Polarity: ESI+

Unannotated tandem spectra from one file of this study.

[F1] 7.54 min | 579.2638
399.1485 / 1000
443.1385 / 162
579.2637 / 667

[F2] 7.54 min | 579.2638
399.1486 / 1000
443.1386 / 76
579.2636 / 610

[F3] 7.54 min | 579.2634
399.1482 / 1000
443.1381 / 101
579.2632 / 599

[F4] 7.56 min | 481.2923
355.2242 / 75
481.2927 / 1000

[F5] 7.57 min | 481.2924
481.2925 / 1000

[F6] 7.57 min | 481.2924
355.2241 / 81
481.2923 / 1000

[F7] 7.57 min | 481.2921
355.2242 / 80
481.2925 / 1000

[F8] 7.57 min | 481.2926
355.2246 / 81
481.2929 / 1000

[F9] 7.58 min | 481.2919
355.2240 / 83
481.2922 / 1000

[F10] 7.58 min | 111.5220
109.5219 / 469
111.5191 / 249
111.5219 / 1000

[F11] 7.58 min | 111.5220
88.0043 / 1000
89.0020 / 881
97.0097 / 632
98.0073 / 557

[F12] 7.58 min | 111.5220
88.0044 / 1000
89.0021 / 877
97.0097 / 638
98.0074 / 606

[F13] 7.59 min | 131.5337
130.5335 / 91
131.5337 / 1000

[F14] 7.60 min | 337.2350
337.2350 / 1000

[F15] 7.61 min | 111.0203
88.0044 / 1000
97.0097 / 560
99.5123 / 168

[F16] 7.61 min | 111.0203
88.0043 / 1000
97.0096 / 649
99.5122 / 184

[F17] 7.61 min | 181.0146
111.9685 / 259
116.9720 / 1000
139.9881 / 497

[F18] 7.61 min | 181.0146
116.9719 / 1000
139.9880 / 465

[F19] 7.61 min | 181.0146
116.9719 / 1000
139.9880 / 551

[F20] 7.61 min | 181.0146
116.9720 / 1000
139.9880 / 521

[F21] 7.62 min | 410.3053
410.3054 / 1000

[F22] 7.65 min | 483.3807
453.3703 / 88
483.3810 / 1000

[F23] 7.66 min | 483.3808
453.3704 / 90
483.3811 / 1000

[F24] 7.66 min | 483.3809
328.3211 / 121
483.3810 / 1000

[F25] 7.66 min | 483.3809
453.3704 / 89
483.3811 / 1000

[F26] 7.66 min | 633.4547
633.4548 / 1000

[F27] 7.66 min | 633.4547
633.4553 / 1000

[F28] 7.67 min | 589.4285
589.4284 / 1000

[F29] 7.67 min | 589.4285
589.4289 / 1000

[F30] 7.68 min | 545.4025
545.4024 / 1000
